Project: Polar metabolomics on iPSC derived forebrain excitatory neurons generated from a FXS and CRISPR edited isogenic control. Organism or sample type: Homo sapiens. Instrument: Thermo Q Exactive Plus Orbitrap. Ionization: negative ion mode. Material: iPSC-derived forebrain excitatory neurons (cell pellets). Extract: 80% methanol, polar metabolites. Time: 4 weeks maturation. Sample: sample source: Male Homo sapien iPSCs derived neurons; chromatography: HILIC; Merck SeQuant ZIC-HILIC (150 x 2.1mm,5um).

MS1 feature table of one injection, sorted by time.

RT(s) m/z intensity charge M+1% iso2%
236 468.130 3.2e4 - - -
237 117.020 2.4e5 - - -
237 174.066 2.3e5 - - -
237 224.104 1.6e5 - - -
237 170.046 1.5e5 - - -
237 185.046 1.3e5 - - -
237 115.029 1.3e5 - - -
237 172.051 1.2e5 - - -
237 212.057 1.1e5 - - -
237 187.073 1.1e5 - - -
237 146.046 1.0e5 - - -
237 189.041 9.8e4 - - -
237 218.068 9.7e4 - - -
237 119.035 9.3e4 - - -
237 187.081 9.0e4 - - -
237 149.082 8.9e4 - - -
237 126.019 8.7e4 - - -
237 174.041 8.3e4 - - -
237 100.003 8.2e4 - - -
237 179.093 7.5e4 - - -
237 199.098 6.9e4 - - -
237 124.014 6.8e4 - - -
237 199.081 6.7e4 - - -
237 186.041 6.4e4 - - -
237 192.077 6.3e4 - - -
237 151.070 6.2e4 - - -
237 206.068 5.9e4 - - -
237 176.065 5.9e4 - - -
237 168.077 5.9e4 - - -
237 149.071 5.8e4 - - -
237 186.067 5.7e4 - - -
237 204.052 5.6e4 - - -
237 211.097 5.6e4 - - -
237 190.081 5.6e4 - - -
237 171.030 5.5e4 - - -
237 192.041 5.1e4 - - -
237 211.081 5.0e4 - - -
237 124.039 5.0e4 - - -
237 175.025 5.0e4 - - -
237 163.050 4.7e4 - - -
